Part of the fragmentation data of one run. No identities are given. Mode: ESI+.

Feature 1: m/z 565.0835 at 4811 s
++++ (50-100%)	371.026	547.450
+++ (15-50%)	309.288	505.229	529.500	546.470	548.393
++ (4-15%)	267.277	281.343	393.389	447.394	477.512	491.439	503.566	506.356	507.449	519.491	528.490

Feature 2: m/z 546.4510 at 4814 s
++++ (50-100%)	447.264
+++ (15-50%)	529.398
++ (4-15%)	528.518
+ (0-4%)	306.274	416.305	444.433	448.135	457.372	458.427	483.500	485.906	488.376	490.575	505.140	510.497	511.481	527.896	537.795

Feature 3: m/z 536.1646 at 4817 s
++++ (50-100%)	149.045	281.051	299.062
+++ (15-50%)	344.976	415.037
++ (4-15%)	100.112	147.066	167.055	221.084	223.064	225.043	239.095	326.966	341.018	359.029	417.858
+ (0-4%)	355.071	358.843

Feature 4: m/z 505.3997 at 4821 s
++++ (50-100%)	487.489
+++ (15-50%)	447.241	488.570
++ (4-15%)	135.095	285.220	323.231	347.390	406.345	417.327	418.169	420.147	429.335	445.545	446.211	455.398	459.382	460.274	486.504

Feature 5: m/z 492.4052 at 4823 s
++++ (50-100%)	448.320
++ (4-15%)	433.338	447.319	475.346
+ (0-4%)	435.143	437.258	449.228	451.135	457.356	476.376

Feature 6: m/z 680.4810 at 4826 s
++++ (50-100%)	100.112	550.315	606.379
+++ (15-50%)	494.255	549.313	662.442
++ (4-15%)	117.846	123.079	151.101	245.064	311.296	329.184	477.096	495.273	501.471	514.604	552.018	609.898

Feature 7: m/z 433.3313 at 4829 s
++++ (50-100%)	127.036	141.035	275.066	289.032	320.891
+++ (15-50%)	85.100	99.083	148.930	293.097	307.115	322.878	415.332
++ (4-15%)	208.856	210.962	318.996	414.452	416.282
+ (0-4%)	373.305

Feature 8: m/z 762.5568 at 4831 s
++++ (50-100%)	100.112	184.073
++ (4-15%)	495.266	551.328	607.392
+ (0-4%)	125.000	185.077	186.077	663.453

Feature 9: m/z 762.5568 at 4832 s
++++ (50-100%)	663.453
+++ (15-50%)	184.006
++ (4-15%)	607.366	744.597
+ (0-4%)	185.081	505.192	507.247	577.556	664.380	701.913	702.724	703.947	717.789	726.678	743.899	745.556

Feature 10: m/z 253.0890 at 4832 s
++++ (50-100%)	108.927	168.984
+++ (15-50%)	132.963
++ (4-15%)	95.086	100.112	109.101	116.968	123.081	126.937	149.132	150.973	195.036	211.031
+ (0-4%)	90.916	123.117	195.101	211.153	235.144

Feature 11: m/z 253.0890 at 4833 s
++++ (50-100%)	210.978	235.158
+++ (15-50%)	195.052
++ (4-15%)	59.073	168.950	193.009	197.159	207.246	217.194	236.226
+ (0-4%)	111.079	123.096	137.120	151.148	177.103	179.043	211.966	225.203

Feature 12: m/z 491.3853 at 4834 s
++++ (50-100%)	473.338
+++ (15-50%)	431.263	435.077	474.263
++ (4-15%)	193.026	333.146	361.305	391.303	392.314	403.256	417.269	433.317	436.283	445.262	446.193	450.112	455.209	482.974

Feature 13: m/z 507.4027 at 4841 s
++++ (50-100%)	462.350	489.350
+++ (15-50%)	447.283	449.700	461.328	507.400
++ (4-15%)	225.067	407.353	419.433	448.311	463.344	471.431	490.343
+ (0-4%)	123.103	283.100	307.271	425.172	433.304

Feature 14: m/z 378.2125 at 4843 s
++++ (50-100%)	360.224	361.177
+++ (15-50%)	97.046	99.057	248.160	318.253	319.202
++ (4-15%)	100.130	113.121	115.107	122.978	290.251	315.186	320.155	336.178	343.292	359.288	361.988

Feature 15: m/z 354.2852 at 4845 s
++++ (50-100%)	103.041	175.016
+++ (15-50%)	337.210
++ (4-15%)	336.362
+ (0-4%)	100.108	335.345

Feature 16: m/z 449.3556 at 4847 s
++++ (50-100%)	141.060	142.048	290.088	291.098	431.308
+++ (15-50%)	99.067	143.029	289.101	308.130	309.101	389.191
++ (4-15%)	86.119	100.050	307.220	319.274	391.304	432.278	433.073

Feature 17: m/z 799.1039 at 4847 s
++++ (50-100%)	184.073
+++ (15-50%)	429.065	739.561
++ (4-15%)	100.112	146.982	180.830	185.078	233.131	264.268	314.924	323.789	334.261	338.890	348.015	394.763	514.822	550.468	627.243

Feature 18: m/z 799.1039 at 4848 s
++++ (50-100%)	739.654	781.764
+++ (15-50%)	183.964	429.124	657.706	740.579	780.672
++ (4-15%)	525.553	605.134	658.740	699.675	711.063	725.625	739.004	741.729	755.505	763.727	782.752

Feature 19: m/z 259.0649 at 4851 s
++++ (50-100%)	199.099	217.129	241.175	242.157
+++ (15-50%)	120.999	131.059	141.086	185.103	201.052	215.040	223.150
++ (4-15%)	137.128	145.189	152.016	163.117	189.214	227.139	230.257

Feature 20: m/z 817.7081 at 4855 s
++++ (50-100%)	184.047
+++ (15-50%)	185.036	799.791
++ (4-15%)	186.095	677.674	757.586	758.672	781.857	798.965	800.647
+ (0-4%)	537.612	541.474	632.654	655.537	687.443	759.596	771.906	801.492

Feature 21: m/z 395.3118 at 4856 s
++++ (50-100%)	377.308
+++ (15-50%)	335.357	359.386
++ (4-15%)	109.141	123.101	151.107	165.159	193.217	233.164	251.121	293.254	307.231	317.280	333.332	337.238	349.376	353.183	378.276

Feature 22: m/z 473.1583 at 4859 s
++++ (50-100%)	195.036
+++ (15-50%)	116.968	237.083	417.219
++ (4-15%)	100.112	103.076	123.081	361.157
+ (0-4%)	123.041	134.977	155.067	167.155	182.872	209.078	255.120	267.119	305.093	325.158

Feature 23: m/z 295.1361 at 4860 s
++++ (50-100%)	237.095	277.189
+++ (15-50%)	235.109
++ (4-15%)	123.019	137.030	149.182	207.230	221.209	249.271	253.170	259.251	278.150
+ (0-4%)	151.149	179.172	195.146	238.260	263.226	267.254

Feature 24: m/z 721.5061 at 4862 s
++++ (50-100%)	661.507	703.681
+++ (15-50%)	184.065	483.317	595.510	663.538	704.717
++ (4-15%)	489.402	547.538	589.369	591.444	605.374	645.558	647.347	659.808	662.390	665.497	686.913

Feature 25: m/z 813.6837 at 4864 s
++++ (50-100%)	184.006
+++ (15-50%)	795.705
++ (4-15%)	628.630	753.632	754.690	796.777
+ (0-4%)	185.107	619.049	673.605	683.690	725.816	726.811	737.262	751.669	755.668	756.731	769.599	777.715

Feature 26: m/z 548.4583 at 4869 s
++++ (50-100%)	530.430
+++ (15-50%)	418.053	449.403	491.179	531.383
++ (4-15%)	123.041	305.260	306.202	341.325	448.343	475.578	488.356	489.230	490.299	493.445	506.357	512.422	539.913

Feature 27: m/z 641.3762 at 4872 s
++++ (50-100%)	623.609
+++ (15-50%)	194.973	283.346	379.261	509.399	542.570	581.365	582.520	583.320	599.051	605.586	622.829	624.531
++ (4-15%)	393.193	427.253	443.236	567.337	600.462

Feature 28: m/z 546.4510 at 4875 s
++++ (50-100%)	447.305
+++ (15-50%)	529.351
++ (4-15%)	528.467
+ (0-4%)	319.018	356.262	434.509	448.225	458.339	472.260	486.510	488.439	489.240	491.347	511.523

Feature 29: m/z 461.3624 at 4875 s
++++ (50-100%)	149.023
++ (4-15%)	100.112	255.120	387.171
+ (0-4%)	94.950	98.041	101.094	119.874	145.057	207.905	225.747	232.269	235.090	248.786	250.301	269.135	332.875

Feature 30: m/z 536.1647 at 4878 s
++++ (50-100%)	149.045	281.051	299.062
+++ (15-50%)	167.055	344.976	415.037
++ (4-15%)	100.112	147.066	221.084	223.064	225.043	239.095	326.966	341.018	359.029	417.857
+ (0-4%)	355.071	358.844

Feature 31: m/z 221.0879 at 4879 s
++++ (50-100%)	221.088
+++ (15-50%)	118.984	161.031
++ (4-15%)	179.041
+ (0-4%)	90.952	102.953	104.968	116.968	132.999	136.994	160.927	163.112	203.180

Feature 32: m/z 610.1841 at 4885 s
++++ (50-100%)	221.084	285.010	355.070
+++ (15-50%)	149.045	239.095	281.051	283.264	299.062	400.985
++ (4-15%)	100.112	167.055	225.043	266.999	268.979	326.966	344.976	415.035	418.996

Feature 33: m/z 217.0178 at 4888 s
++++ (50-100%)	157.050	173.071	199.061
+++ (15-50%)	155.095	157.991	175.058	175.990	184.994	200.176
++ (4-15%)	111.084	114.041	123.071	129.014	140.080	147.026	159.059	161.159	189.168

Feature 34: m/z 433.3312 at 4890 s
++++ (50-100%)	127.041	141.114	275.078	289.056	320.919
+++ (15-50%)	99.037	148.971	293.097	307.150	322.969	415.425
++ (4-15%)	208.937	210.994	273.985	318.961	321.864	375.373	416.357

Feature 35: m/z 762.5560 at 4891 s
++++ (50-100%)	100.112	184.073
++ (4-15%)	495.266	551.328	607.391
+ (0-4%)	125.000	185.077	186.078	663.453

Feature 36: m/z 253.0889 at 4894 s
++++ (50-100%)	210.982
+++ (15-50%)	193.054	195.052	235.139
++ (4-15%)	168.962	207.171	217.112
+ (0-4%)	113.118	123.050	125.088	139.105	151.083	165.097	167.173	177.080	179.081	196.132	197.164

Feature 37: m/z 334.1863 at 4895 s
++++ (50-100%)	100.975	316.151	317.204
+++ (15-50%)	97.097	99.111	109.052	113.030	115.104	123.090	148.991	157.049	167.045	169.062	171.032	274.177	299.021
++ (4-15%)	131.151	155.054

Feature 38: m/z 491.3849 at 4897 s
++++ (50-100%)	473.379
+++ (15-50%)	403.195	431.200	435.203
++ (4-15%)	329.036	392.294	415.441	417.315	429.421	433.318	446.216	447.443	449.368	450.053	455.236	474.299	482.327	483.049

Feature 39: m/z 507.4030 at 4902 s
++++ (50-100%)	462.404	489.420
+++ (15-50%)	447.306	450.057	461.483
++ (4-15%)	407.374	419.463	433.466	445.423	448.381	449.265	465.475	471.383	490.342	491.164
+ (0-4%)	209.126	431.377	472.378

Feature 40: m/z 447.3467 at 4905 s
++++ (50-100%)	141.036	289.043
+++ (15-50%)	85.107	99.078	307.098
++ (4-15%)	148.921
+ (0-4%)	83.116	167.002	429.317	431.040

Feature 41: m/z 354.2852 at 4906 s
++++ (50-100%)	103.078	175.063
+++ (15-50%)	337.208
++ (4-15%)	336.416
+ (0-4%)	100.114	335.317

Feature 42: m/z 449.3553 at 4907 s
++++ (50-100%)	141.017	142.110	290.068	291.093	431.335
+++ (15-50%)	85.046	99.069	289.019	308.129	309.138	389.230
++ (4-15%)	86.121	100.099	143.136	307.244	391.304	432.366	433.194

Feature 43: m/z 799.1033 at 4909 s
++++ (50-100%)	739.575	780.718	781.740
+++ (15-50%)	183.956	657.521	738.683	740.586	741.660	755.578
++ (4-15%)	407.014	429.190	605.153	669.442	712.028	753.564	756.609	763.631	782.582

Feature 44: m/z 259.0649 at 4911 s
++++ (50-100%)	241.100
+++ (15-50%)	147.108	199.178	203.116	217.129	242.092
++ (4-15%)	123.028	124.034	129.056	156.982	159.008	177.069	185.033	200.116	201.102	213.194	215.106	227.157

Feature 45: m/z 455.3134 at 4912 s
++++ (50-100%)	437.278
+++ (15-50%)	209.031	315.166	325.149	381.198	395.249	397.330	438.341
++ (4-15%)	267.170	268.977	323.187	337.348	339.214	356.270	367.233	399.150	413.444	419.410

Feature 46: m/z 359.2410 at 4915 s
++++ (50-100%)	341.230
+++ (15-50%)	271.218	299.054	317.090	342.253
++ (4-15%)	113.043	123.104	197.118	211.100	237.179	239.115	253.163	255.184	285.307	301.236	303.251	313.253	324.275

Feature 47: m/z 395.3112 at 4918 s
++++ (50-100%)	377.285
+++ (15-50%)	335.226	359.415
++ (4-15%)	95.090	109.114	111.093	151.055	165.163	179.177	193.179	233.221	235.229	307.260	321.298	333.333	337.242	349.317	378.293

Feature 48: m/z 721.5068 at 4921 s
++++ (50-100%)	661.561	703.464
+++ (15-50%)	184.021	531.340	589.442	591.371	663.665	685.445	704.633
++ (4-15%)	461.409	489.332	533.380	547.545	575.482	605.592	647.533	660.928	687.289

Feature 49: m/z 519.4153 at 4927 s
++++ (50-100%)	501.365
+++ (15-50%)	459.386	461.368
++ (4-15%)	253.247	255.141	313.295	327.282	365.402	387.337	431.402	443.364	445.342	460.271	474.550	477.505	483.504	502.342	503.163

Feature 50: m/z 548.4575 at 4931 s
++++ (50-100%)	530.363	531.442
+++ (15-50%)	306.095	448.377	449.351	460.676	488.225	490.299	512.582	513.337
++ (4-15%)	305.268	341.253	418.186	474.488	475.373	489.169	493.307	504.506

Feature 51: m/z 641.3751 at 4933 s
++++ (50-100%)	623.506	624.432
+++ (15-50%)	194.980	283.336	311.380	525.352	553.395	567.234	581.433	583.400	599.194	622.830
++ (4-15%)	409.469	447.423	469.389	511.346	565.422	606.532

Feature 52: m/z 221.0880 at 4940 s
++++ (50-100%)	221.088
+++ (15-50%)	118.984	161.031
++ (4-15%)	179.041
+ (0-4%)	90.952	102.952	104.968	116.968	132.999	136.994	160.927	179.106	203.143

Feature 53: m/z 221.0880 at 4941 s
++++ (50-100%)	203.075
+++ (15-50%)	160.998	179.098
++ (4-15%)	119.037	123.054	125.109	137.038	147.040	163.050	165.109	175.081	180.013	192.997	204.211
+ (0-4%)	135.086	164.131	177.084	184.932

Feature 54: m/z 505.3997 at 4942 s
++++ (50-100%)	487.432
+++ (15-50%)	445.312	447.123	488.422
++ (4-15%)	211.129	281.079	283.107	332.182	375.317	405.367	417.315	431.369	446.246	459.324	460.374	469.666	486.373	497.253

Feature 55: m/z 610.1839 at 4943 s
++++ (50-100%)	355.070
+++ (15-50%)	149.045	221.084	285.010	299.062
++ (4-15%)	100.112	239.095	266.999	281.051	283.263	344.976	400.984	415.037	418.996
+ (0-4%)	167.055	225.043	255.232	489.054

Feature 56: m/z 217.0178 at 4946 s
++++ (50-100%)	155.062	157.081	173.124	175.988	199.038
+++ (15-50%)	147.102	158.066	185.173
++ (4-15%)	99.097	114.118	115.069	125.043	127.034	135.130	175.062	182.994	198.114	200.058

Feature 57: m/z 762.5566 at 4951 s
++++ (50-100%)	100.112	184.073
++ (4-15%)	495.266	551.328	607.391
+ (0-4%)	125.000	185.077	186.078	663.452

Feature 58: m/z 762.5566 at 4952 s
++++ (50-100%)	663.440
+++ (15-50%)	183.980
++ (4-15%)	607.478	744.685
+ (0-4%)	184.869	577.523	621.529	664.612	702.540	704.691	726.554	743.997	745.630

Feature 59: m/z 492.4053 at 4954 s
++++ (50-100%)	448.387
+++ (15-50%)	475.415
++ (4-15%)	433.295	447.493
+ (0-4%)	321.118	377.296	405.441	419.367	434.516	435.468	437.209	449.311	451.037	457.536	476.364

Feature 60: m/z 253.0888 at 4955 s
++++ (50-100%)	210.922	235.136
+++ (15-50%)	195.007
++ (4-15%)	59.034	168.968	193.036	207.176	217.159
+ (0-4%)	123.034	137.066	151.047	165.135	177.011	179.096	181.136	197.121	225.134	236.049

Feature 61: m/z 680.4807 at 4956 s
++++ (50-100%)	662.453
+++ (15-50%)	624.490	663.436
++ (4-15%)	486.959	606.395	608.441	620.373	622.453	623.429	627.111	644.507	645.564
+ (0-4%)	550.446	568.457	592.658	594.785	595.474	635.749

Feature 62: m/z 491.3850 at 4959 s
++++ (50-100%)	473.400
+++ (15-50%)	431.419	433.372	435.226
++ (4-15%)	361.154	375.341	391.360	392.225	403.258	417.369	434.336	445.387	449.353	450.095	455.240	472.761	474.357	482.997

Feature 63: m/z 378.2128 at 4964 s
++++ (50-100%)	360.139	361.152
+++ (15-50%)	97.110	320.167
++ (4-15%)	99.096	113.055	115.074	123.019	141.093	195.065	248.094	279.146	301.206	318.172	319.174	332.236	333.254	343.117

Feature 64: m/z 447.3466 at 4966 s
++++ (50-100%)	141.022	289.052
+++ (15-50%)	85.106	99.088	307.135
++ (4-15%)	148.989
+ (0-4%)	287.225

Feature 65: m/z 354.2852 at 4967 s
++++ (50-100%)	103.064	175.051
+++ (15-50%)	337.239
++ (4-15%)	336.415
+ (0-4%)	119.078	163.146	294.218

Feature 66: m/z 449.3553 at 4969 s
++++ (50-100%)	141.033	142.048	290.136	291.094	431.438
+++ (15-50%)	99.133	143.067	289.112	308.158	309.160	389.355
++ (4-15%)	86.055	148.961	307.221	361.277	391.291	432.393	433.155

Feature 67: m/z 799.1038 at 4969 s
++++ (50-100%)	184.073
+++ (15-50%)	429.066
++ (4-15%)	100.112	101.902	103.027	123.041	125.099	146.982	238.251	314.924	400.216	500.772	578.016	593.592	603.095	641.320	693.414	739.566

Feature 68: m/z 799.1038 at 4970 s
++++ (50-100%)	739.677	780.827	781.771
+++ (15-50%)	184.066	525.515	605.103	740.593	755.572
++ (4-15%)	411.089	429.043	657.623	695.060	711.751	737.867	738.593	741.464	763.655	782.674

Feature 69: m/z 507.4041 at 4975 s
++++ (50-100%)	462.447	489.436
+++ (15-50%)	447.419	449.712
++ (4-15%)	271.109	393.343	405.377	431.349	433.329	445.501	448.380	461.405	463.393	471.513	488.749	490.359	498.600
+ (0-4%)	419.403

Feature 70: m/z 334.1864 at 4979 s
++++ (50-100%)	316.153	317.080
+++ (15-50%)	97.100	109.069	111.040	113.037	115.149	122.934	148.995	155.079	167.042	169.087	171.035	274.182	299.136	334.183
++ (4-15%)	130.992	260.119

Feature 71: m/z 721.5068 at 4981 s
++++ (50-100%)	184.073
++ (4-15%)	100.112	185.077	555.923	635.791	658.407
+ (0-4%)	115.001	123.118	126.067	231.038	233.102	275.220	301.879	314.303	324.272	368.417	462.089	612.111

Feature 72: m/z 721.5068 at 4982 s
++++ (50-100%)	661.595	703.628
+++ (15-50%)	184.068	485.468	575.524	623.573	633.353	647.467	663.533	665.479	702.988	704.599
++ (4-15%)	295.033	493.440	535.369	559.343	573.432	685.517

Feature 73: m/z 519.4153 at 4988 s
++++ (50-100%)	501.389
+++ (15-50%)	459.427	502.395
++ (4-15%)	123.035	255.130	326.993	383.101	387.238	420.378	431.482	443.322	445.359	457.413	458.672	461.221	483.416	484.239	503.200

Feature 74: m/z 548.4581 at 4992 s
++++ (50-100%)	530.445	531.489
+++ (15-50%)	449.287	488.264	490.279	512.337
++ (4-15%)	306.115	341.273	342.227	418.276	448.345	460.485	461.384	475.503	489.407	493.305	503.472	513.282

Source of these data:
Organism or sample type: Mus musculus
Acquired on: LTQ Orbitrap Velos Pro
Time: 4 days
Material: lung
Method: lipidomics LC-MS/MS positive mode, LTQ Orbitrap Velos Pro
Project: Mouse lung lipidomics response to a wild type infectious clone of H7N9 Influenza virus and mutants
